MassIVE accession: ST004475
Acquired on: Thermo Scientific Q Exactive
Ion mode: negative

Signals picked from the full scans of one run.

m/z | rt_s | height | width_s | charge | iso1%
274.872 | 935 | 1.3e5 | 5 | - | -
197.895 | 935 | 1.1e5 | 4 | - | -
88.040 | 935 | 9.6e4 | 16 | - | -
177.040 | 935 | 7.0e4 | 18 | - | -
412.882 | 935 | 6.8e4 | 5 | - | -
178.884 | 935 | 5.2e4 | 4 | - | -
158.925 | 935 | 4.2e4 | 9 | - | -
321.155 | 935 | 3.8e4 | 5 | - | -
303.145 | 935 | 3.7e4 | 5 | - | -
198.893 | 935 | 3.3e4 | 5 | - | -
92.975 | 936 | 1.5e5 | 5 | - | -
314.906 | 936 | 1.3e5 | 8 | - | -
292.924 | 936 | 1.1e5 | 6 | - | -
100.004 | 936 | 9.9e4 | 11 | - | -
156.997 | 936 | 8.6e4 | 8 | - | -
336.887 | 936 | 8.6e4 | 8 | - | -
116.983 | 936 | 8.0e4 | 14 | - | -
99.009 | 936 | 6.3e4 | 20 | - | -
196.073 | 936 | 6.1e4 | 5 | - | -
104.035 | 936 | 5.0e4 | 7 | - | -
80.963 | 936 | 4.5e4 | 10 | - | -
334.880 | 936 | 3.6e4 | 5 | - | -
140.072 | 936 | 3.3e4 | 3 | - | -
112.999 | 936 | 3.3e4 | 12 | - | -
110.025 | 936 | 7.3e4 | 9 | - | -
168.043 | 936 | 3.9e4 | 7 | - | -
293.176 | 937 | 3.4e5 | 2 | - | -
131.071 | 937 | 2.5e5 | 5 | - | -
105.017 | 937 | 2.1e5 | 2 | - | -
130.051 | 937 | 2.1e5 | 4 | - | -
165.078 | 937 | 1.9e5 | 2 | - | -
159.965 | 937 | 1.9e5 | 26 | - | -
269.212 | 937 | 1.9e5 | 4 | - | -
224.166 | 937 | 1.9e5 | 2 | - | -
213.150 | 937 | 1.8e5 | 4 | - | -
118.051 | 937 | 1.8e5 | 4 | - | -
171.066 | 937 | 1.7e5 | 4 | - | -
112.041 | 937 | 1.7e5 | 5 | - | -
144.067 | 937 | 1.5e5 | 4 | - | -
352.213 | 937 | 1.5e5 | 2 | - | -
92.034 | 937 | 1.4e5 | 4 | - | -
129.077 | 937 | 1.3e5 | 3 | - | -
164.072 | 937 | 1.3e5 | 5 | - | -
145.087 | 937 | 1.3e5 | 5 | - | -
158.082 | 937 | 1.3e5 | 4 | - | -
135.045 | 937 | 1.2e5 | 4 | - | -
159.103 | 937 | 1.1e5 | 5 | - | -
215.051 | 937 | 1.1e5 | 2 | - | -
221.155 | 937 | 1.1e5 | 7 | - | -
173.118 | 937 | 9.2e4 | 4 | - | -
137.072 | 937 | 9.1e4 | 2 | - | -
255.197 | 937 | 9.0e4 | 6 | - | -
121.073 | 937 | 8.8e4 | 4 | - | -
299.202 | 937 | 8.8e4 | 5 | - | -
166.087 | 937 | 8.5e4 | 4 | - | -
127.015 | 937 | 8.2e4 | 4 | - | -
199.134 | 937 | 8.2e4 | 9 | - | -
140.977 | 937 | 7.9e4 | 5 | - | -
236.903 | 937 | 7.1e4 | 7 | - | -
120.987 | 937 | 7.0e4 | 7 | - | -
142.051 | 937 | 6.7e4 | 15 | - | -
219.087 | 937 | 6.4e4 | 18 | - | -
187.134 | 937 | 6.4e4 | 7 | - | -
201.150 | 937 | 6.1e4 | 2 | - | -
72.993 | 937 | 5.9e4 | 5 | - | -
153.067 | 937 | 5.8e4 | 4 | - | -
138.980 | 937 | 5.7e4 | 7 | - | -
141.030 | 937 | 5.7e4 | 5 | - | -
143.092 | 937 | 5.3e4 | 4 | - | -
215.165 | 937 | 5.2e4 | 7 | - | -
257.139 | 937 | 5.1e4 | 5 | - | -
158.072 | 937 | 5.1e4 | 5 | - | -
94.972 | 937 | 5.0e4 | 16 | - | -
242.080 | 937 | 5.0e4 | 8 | - | -
153.017 | 937 | 4.9e4 | 6 | - | -
139.020 | 937 | 4.7e4 | 17 | - | -
102.020 | 937 | 4.5e4 | 5 | - | -
239.129 | 937 | 4.3e4 | 5 | - | -
168.067 | 937 | 4.2e4 | 12 | - | -
83.001 | 937 | 4.1e4 | 12 | - | -
225.113 | 937 | 3.9e4 | 9 | - | -
141.067 | 937 | 3.7e4 | 10 | - | -
191.113 | 937 | 3.6e4 | 7 | - | -
213.113 | 937 | 3.5e4 | 4 | - | -
315.145 | 937 | 3.5e4 | 10 | - | -
197.082 | 937 | 3.4e4 | 7 | - | -
168.103 | 937 | 3.4e4 | 7 | - | -
156.067 | 937 | 3.3e4 | 33 | - | -
148.044 | 937 | 3.2e4 | 3 | - | -
170.082 | 937 | 3.2e4 | 20 | - | -
174.937 | 938 | 3.8e4 | 12 | - | -
358.887 | 938 | 3.2e4 | 26 | - | -
314.880 | 938 | 8.6e4 | 7 | - | -
97.001 | 939 | 1.6e5 | 7 | - | -
78.982 | 939 | 5.3e4 | 14 | - | -
280.910 | 939 | 4.1e4 | 41 | - | -
293.176 | 940 | 2.2e5 | 3 | - | -
269.212 | 940 | 2.0e5 | 4 | - | -
297.244 | 940 | 1.6e5 | 3 | - | -
224.166 | 940 | 1.6e5 | 3 | - | -
271.228 | 940 | 1.5e5 | 3 | - | -
158.082 | 940 | 1.2e5 | 3 | - | -
120.038 | 940 | 1.1e5 | 3 | - | -
346.260 | 940 | 1.1e5 | 4 | - | -
105.017 | 940 | 1.0e5 | 4 | - | -
125.055 | 940 | 7.8e4 | 9 | - | -
235.182 | 940 | 6.7e4 | 7 | - | -
145.098 | 940 | 5.4e4 | 15 | - | -
104.021 | 940 | 5.3e4 | 3 | - | -
257.140 | 940 | 4.6e4 | 4 | - | -
227.165 | 940 | 4.5e4 | 9 | - | -
253.145 | 940 | 4.4e4 | 8 | - | -
152.072 | 940 | 4.2e4 | 14 | - | -
152.047 | 940 | 4.2e4 | 5 | - | -
227.129 | 940 | 4.1e4 | 4 | - | -
155.108 | 940 | 4.1e4 | 6 | - | -
155.046 | 940 | 4.0e4 | 20 | - | -
166.062 | 940 | 3.5e4 | 9 | - | -
165.040 | 940 | 3.2e4 | 7 | - | -
165.067 | 941 | 7.6e4 | 4 | - | -
171.087 | 941 | 4.2e4 | 8 | - | -
113.036 | 941 | 3.2e4 | 19 | - | -
135.045 | 941 | 3.0e5 | 3 | - | -
108.046 | 941 | 2.7e5 | 3 | - | -
137.072 | 941 | 2.4e5 | 3 | - | -
185.072 | 941 | 2.1e5 | 3 | - | -
99.047 | 941 | 2.1e5 | 4 | - | -
139.097 | 941 | 1.8e5 | 5 | - | -
132.057 | 941 | 1.6e5 | 3 | - | -
139.088 | 941 | 1.6e5 | 3 | - | -
125.036 | 941 | 1.5e5 | 3 | - | -
136.040 | 941 | 1.2e5 | 10 | - | -
118.030 | 941 | 1.2e5 | 3 | - | -
150.056 | 941 | 1.2e5 | 4 | - | -
151.051 | 941 | 1.1e5 | 4 | - | -
150.067 | 941 | 1.1e5 | 3 | - | -
151.088 | 941 | 1.1e5 | 4 | - | -
137.061 | 941 | 1.1e5 | 3 | - | -
111.057 | 941 | 1.1e5 | 3 | - | -
97.041 | 941 | 1.0e5 | 6 | - | -
91.030 | 941 | 1.0e5 | 3 | - | -
122.061 | 941 | 1.0e5 | 3 | - | -
138.067 | 941 | 1.0e5 | 3 | - | -
112.051 | 941 | 9.8e4 | 3 | - | -
127.070 | 941 | 9.6e4 | 4 | - | -
147.068 | 941 | 8.9e4 | 4 | - | -
125.072 | 941 | 8.8e4 | 4 | - | -
157.108 | 941 | 7.2e4 | 4 | - | -
163.076 | 941 | 6.9e4 | 3 | - | -
128.045 | 941 | 6.8e4 | 9 | - | -
127.077 | 941 | 6.7e4 | 4 | - | -
205.160 | 941 | 6.1e4 | 3 | - | -
167.083 | 941 | 5.5e4 | 6 | - | -
211.134 | 941 | 5.4e4 | 4 | - | -
152.083 | 941 | 5.3e4 | 4 | - | -
139.051 | 941 | 4.9e4 | 15 | - | -
135.056 | 941 | 4.6e4 | 3 | - | -
108.057 | 941 | 3.4e4 | 4 | - | -
179.083 | 941 | 3.2e4 | 7 | - | -
141.092 | 941 | 3.2e4 | 13 | - | -
236.988 | 942 | 3.7e4 | 73 | - | -
141.071 | 943 | 1.0e5 | 13 | - | -
97.000 | 946 | 1.2e5 | 8 | - | -
269.212 | 947 | 1.9e5 | 2 | - | -
271.228 | 947 | 1.3e5 | 2 | - | -
96.939 | 947 | 9.9e4 | 7 | - | -
159.103 | 947 | 9.2e4 | 2 | - | -
140.964 | 947 | 8.3e4 | 7 | - | -
144.067 | 947 | 8.1e4 | 3 | - | -
158.082 | 947 | 7.6e4 | 6 | - | -
154.941 | 947 | 5.7e4 | 7 | - | -
134.097 | 947 | 4.1e4 | 9 | - | -
98.974 | 947 | 7.3e4 | 45 | - | -
95.011 | 949 | 4.4e4 | 9 | - | -
200.943 | 949 | 1.2e5 | 129 | - | -
94.951 | 951 | 5.2e4 | 6 | - | -
198.983 | 951 | 4.1e4 | 43 | - | -
153.103 | 952 | 1.2e5 | 2 | - | -
137.072 | 952 | 9.0e4 | 2 | - | -
165.078 | 952 | 8.8e4 | 4 | - | -
185.072 | 952 | 8.6e4 | 3 | - | -
111.057 | 952 | 8.4e4 | 4 | - | -
132.057 | 952 | 7.8e4 | 4 | - | -
154.940 | 952 | 7.6e4 | 7 | - | -
391.021 | 952 | 6.6e4 | 3 | - | -
112.051 | 952 | 4.9e4 | 5 | - | -
147.067 | 952 | 4.9e4 | 4 | - | -
253.217 | 952 | 4.6e4 | 4 | - | -
157.108 | 952 | 4.6e4 | 4 | - | -
194.818 | 952 | 3.3e4 | 35 | - | -
171.087 | 952 | 3.3e4 | 5 | - | -
260.910 | 952 | 3.2e4 | 66 | - | -
143.092 | 952 | 3.1e4 | 4 | - | -
125.072 | 952 | 3.1e4 | 4 | - | -
179.038 | 952 | 3.4e5 | 109 | - | -
389.291 | 952 | 2.9e5 | 26 | 1 | 28
301.217 | 952 | 5.8e4 | 29 | - | -
417.322 | 952 | 5.0e4 | 20 | - | -
124.052 | 953 | 3.6e5 | 2 | - | -
269.212 | 953 | 2.4e5 | 2 | - | -
271.228 | 953 | 1.6e5 | 2 | - | -
297.244 | 953 | 1.5e5 | 2 | - | -
99.047 | 953 | 1.4e5 | 2 | - | -
224.166 | 953 | 1.1e5 | 2 | - | -
158.082 | 953 | 7.6e4 | 3 | - | -
144.067 | 953 | 6.8e4 | 3 | - | -
137.061 | 953 | 6.7e4 | 3 | - | -
255.197 | 953 | 6.2e4 | 5 | - | -
109.030 | 953 | 5.7e4 | 2 | - | -
201.150 | 953 | 5.5e4 | 9 | - | -
299.259 | 953 | 5.0e4 | 4 | - | -
191.113 | 953 | 4.9e4 | 5 | - | -
155.083 | 953 | 4.8e4 | 6 | - | -
215.051 | 953 | 4.6e4 | 6 | - | -
241.181 | 953 | 4.1e4 | 4 | - | -
134.097 | 953 | 3.4e4 | 3 | - | -
98.956 | 953 | 3.3e4 | 108 | - | -
155.108 | 953 | 3.1e4 | 16 | - | -
156.999 | 954 | 2.4e5 | 21 | - | -
141.070 | 955 | 1.0e5 | 4 | - | -
155.063 | 955 | 7.9e4 | 4 | - | -
372.971 | 955 | 5.5e4 | 93 | - | -
199.947 | 955 | 3.4e4 | 70 | - | -
96.939 | 957 | 9.8e4 | 16 | - | -
190.935 | 957 | 3.9e4 | 29 | - | -
179.038 | 957 | 3.4e5 | 26 | - | -
158.082 | 958 | 3.8e4 | 7 | - | -
116.035 | 959 | 1.3e5 | 4 | - | -
92.035 | 959 | 8.9e4 | 4 | - | -
118.051 | 959 | 7.8e4 | 4 | - | -
77.015 | 959 | 4.6e4 | 4 | - | -
172.098 | 959 | 3.6e4 | 3 | - | -
293.997 | 961 | 1.3e5 | 58 | - | -
176.944 | 961 | 4.5e4 | 124 | - | -
97.000 | 962 | 9.3e4 | 7 | - | -
94.030 | 963 | 3.0e5 | 2 | - | -
123.057 | 963 | 2.2e5 | 2 | - | -
135.045 | 963 | 2.2e5 | 18 | - | -
124.052 | 963 | 2.0e5 | 4 | - | -
108.046 | 963 | 1.7e5 | 2 | - | -
99.047 | 963 | 1.3e5 | 2 | - | -
111.057 | 963 | 1.3e5 | 2 | - | -
165.078 | 963 | 1.1e5 | 4 | - | -
124.041 | 963 | 1.1e5 | 2 | - | -
132.057 | 963 | 9.7e4 | 2 | - | -
137.072 | 963 | 9.1e4 | 3 | - | -
346.260 | 963 | 8.8e4 | 4 | - | -
165.067 | 963 | 5.9e4 | 4 | - | -
147.067 | 963 | 5.6e4 | 4 | - | -
271.228 | 963 | 5.5e4 | 4 | - | -
112.051 | 963 | 4.7e4 | 4 | - | -
120.987 | 963 | 3.5e4 | 12 | - | -
165.041 | 965 | 3.1e4 | 6 | - | -
175.946 | 966 | 6.4e4 | 134 | - | -
94.951 | 966 | 6.0e4 | 20 | - | -
173.957 | 966 | 8.7e4 | 24 | - | -
278.921 | 968 | 5.9e4 | 99 | - | -
140.963 | 970 | 9.3e4 | 9 | - | -
124.052 | 971 | 1.9e5 | 2 | - | -
116.035 | 971 | 1.0e5 | 2 | - | -
92.035 | 971 | 7.2e4 | 3 | - | -
118.051 | 971 | 6.8e4 | 2 | - | -
144.067 | 971 | 5.7e4 | 2 | - | -
131.091 | 971 | 5.7e4 | 3 | - | -
191.113 | 971 | 3.3e4 | 2 | - | -
95.010 | 972 | 6.3e4 | 27 | - | -
140.964 | 973 | 1.0e5 | 20 | - | -
141.071 | 975 | 1.0e5 | 10 | - | -
155.064 | 975 | 8.3e4 | 10 | - | -
140.964 | 977 | 9.5e4 | 4 | - | -
154.940 | 977 | 9.1e4 | 23 | - | -
141.071 | 977 | 9.9e4 | 2 | - | -
155.064 | 977 | 8.0e4 | 3 | - | -
141.070 | 979 | 9.2e4 | 3 | - | -
140.964 | 981 | 9.2e4 | 3 | - | -
154.941 | 981 | 7.6e4 | 4 | - | -
96.939 | 981 | 7.2e4 | 4 | - | -
152.986 | 981 | 3.2e4 | 123 | - | -
141.071 | 982 | 1.0e5 | 4 | - | -
155.064 | 982 | 8.1e4 | 3 | - | -
95.010 | 982 | 6.1e4 | 4 | - | -
191.104 | 982 | 3.2e4 | 17 | - | -
194.993 | 982 | 3.6e4 | 16 | - | -
96.939 | 983 | 8.0e4 | 10 | - | -
269.212 | 986 | 1.1e5 | 3 | - | -
303.233 | 986 | 7.7e4 | 3 | - | -
92.034 | 986 | 7.1e4 | 3 | - | -
297.244 | 986 | 5.6e4 | 3 | - | -
271.228 | 986 | 4.9e4 | 3 | - | -
279.233 | 986 | 4.6e4 | 3 | - | -
77.015 | 986 | 3.3e4 | 13 | - | -
153.017 | 986 | 3.2e4 | 14 | - | -
111.020 | 987 | 2.9e5 | 3 | - | -
124.052 | 987 | 1.1e5 | 3 | - | -
130.051 | 987 | 6.2e4 | 3 | - | -
118.051 | 987 | 4.4e4 | 4 | - | -
144.067 | 987 | 3.9e4 | 3 | - | -
158.082 | 987 | 3.3e4 | 7 | - | -
94.951 | 988 | 6.6e4 | 18 | - | -
140.963 | 989 | 1.0e5 | 10 | - | -
154.940 | 990 | 9.0e4 | 10 | - | -
120.038 | 990 | 7.3e4 | 2 | - | -
92.035 | 993 | 5.7e4 | 2 | - | -
140.964 | 995 | 1.0e5 | 5 | - | -
96.939 | 995 | 7.3e4 | 5 | - | -
141.070 | 996 | 1.0e5 | 3 | - | -
94.951 | 999 | 5.6e4 | 6 | - | -
141.071 | 1000 | 1.0e5 | 7 | - | -
155.063 | 1000 | 8.7e4 | 6 | - | -
97.000 | 1000 | 7.7e4 | 6 | - | -
191.105 | 1000 | 3.3e4 | 17 | - | -
95.010 | 1001 | 7.0e4 | 6 | - | -
135.051 | 1003 | 9.7e4 | 4 | - | -
154.939 | 1003 | 7.6e4 | 6 | - | -
94.951 | 1004 | 7.0e4 | 6 | - | -
140.963 | 1004 | 1.1e5 | 6 | - | -
154.940 | 1004 | 8.9e4 | 9 | - | -
96.939 | 1004 | 7.5e4 | 6 | - | -
120.987 | 1004 | 3.6e4 | 64 | - | -
165.078 | 1008 | 5.3e4 | 7 | - | -
111.057 | 1008 | 5.2e4 | 5 | - | -
132.057 | 1008 | 3.8e4 | 9 | - | -
288.950 | 1009 | 5.0e4 | 131 | - | -
94.951 | 1009 | 7.1e4 | 17 | - | -
141.071 | 1010 | 1.0e5 | 10 | - | -
96.939 | 1014 | 7.0e4 | 9 | - | -
197.012 | 1014 | 3.3e4 | 6 | - | -
155.063 | 1015 | 7.7e4 | 12 | - | -
262.953 | 1015 | 3.3e4 | 74 | - | -
194.819 | 1017 | 3.7e4 | 14 | - | -
194.993 | 1017 | 3.6e4 | 28 | - | -
194.992 | 1018 | 3.5e4 | 26 | - | -
95.010 | 1020 | 6.5e4 | 12 | - | -
269.212 | 1021 | 1.6e5 | 3 | - | -
124.052 | 1021 | 1.6e5 | 3 | - | -
297.244 | 1021 | 8.9e4 | 3 | - | -
271.228 | 1021 | 8.3e4 | 3 | - | -
224.166 | 1021 | 6.9e4 | 4 | - | -
164.072 | 1021 | 6.5e4 | 6 | - | -
159.103 | 1021 | 6.2e4 | 4 | - | -
173.118 | 1021 | 4.7e4 | 7 | - | -
241.108 | 1021 | 3.7e4 | 12 | - | -
187.134 | 1021 | 3.4e4 | 6 | - | -
125.055 | 1021 | 3.3e4 | 4 | - | -
255.197 | 1021 | 3.2e4 | 4 | - | -
94.951 | 1022 | 6.8e4 | 4 | - | -
141.071 | 1023 | 1.1e5 | 14 | - | -
155.064 | 1023 | 1.0e5 | 9 | - | -
116.035 | 1023 | 8.2e4 | 3 | - | -
97.000 | 1023 | 7.5e4 | 10 | - | -
130.051 | 1023 | 5.2e4 | 3 | - | -
118.051 | 1023 | 4.4e4 | 4 | - | -
111.020 | 1023 | 3.1e5 | 3 | - | -
130.061 | 1023 | 1.7e5 | 2 | - | -
135.051 | 1023 | 8.6e4 | 2 | - | -
92.035 | 1023 | 6.9e4 | 2 | - | -
346.260 | 1023 | 5.5e4 | 3 | - | -
144.067 | 1023 | 4.5e4 | 5 | - | -
165.078 | 1023 | 3.5e4 | 4 | - | -
76.970 | 1025 | 2.6e5 | 90 | - | -
95.010 | 1026 | 7.5e4 | 17 | - | -
120.038 | 1032 | 6.0e4 | 3 | - | -
115.004 | 1033 | 3.3e4 | 120 | - | -
140.963 | 1033 | 1.0e5 | 4 | - | -
94.951 | 1033 | 7.6e4 | 4 | - | -
154.940 | 1034 | 9.2e4 | 9 | - | -
96.939 | 1034 | 7.0e4 | 4 | - | -
141.071 | 1036 | 1.0e5 | 4 | - | -
155.064 | 1036 | 8.7e4 | 4 | - | -
97.000 | 1036 | 7.2e4 | 4 | - | -
157.006 | 1037 | 1.2e5 | 120 | - | -
77.015 | 1037 | 3.5e4 | 3 | - | -
154.940 | 1038 | 1.1e5 | 19 | - | -
92.035 | 1038 | 8.5e4 | 4 | - | -
124.040 | 1038 | 7.4e4 | 4 | - | -
105.017 | 1038 | 6.3e4 | 4 | - | -
164.072 | 1038 | 5.6e4 | 5 | - | -
144.067 | 1038 | 4.8e4 | 4 | - | -
158.082 | 1038 | 4.6e4 | 2 | - | -
94.951 | 1040 | 6.6e4 | 15 | - | -
96.939 | 1040 | 6.3e4 | 15 | - | -
120.038 | 1041 | 8.4e4 | 2 | - | -
278.001 | 1042 | 1.3e5 | 79 | - | -
140.964 | 1043 | 1.0e5 | 15 | - | -
192.911 | 1046 | 2.2e5 | 124 | - | -
173.957 | 1046 | 1.8e5 | 78 | - | -
196.910 | 1047 | 6.9e4 | 122 | - | -
194.820 | 1047 | 4.0e4 | 12 | - | -
138.971 | 1047 | 9.4e4 | 142 | - | -
196.905 | 1047 | 7.3e4 | 88 | - | -
95.976 | 1049 | 1.5e5 | 137 | - | -
95.011 | 1049 | 7.4e4 | 13 | - | -
236.953 | 1049 | 3.0e5 | 98 | - | -
247.990 | 1049 | 4.0e4 | 49 | - | -
234.914 | 1050 | 1.7e5 | 135 | - | -
124.052 | 1053 | 1.2e5 | 3 | - | -
116.035 | 1053 | 1.1e5 | 2 | - | -
77.015 | 1053 | 4.7e4 | 2 | - | -
191.113 | 1053 | 4.6e4 | 2 | - | -
158.082 | 1053 | 3.5e4 | 9 | - | -
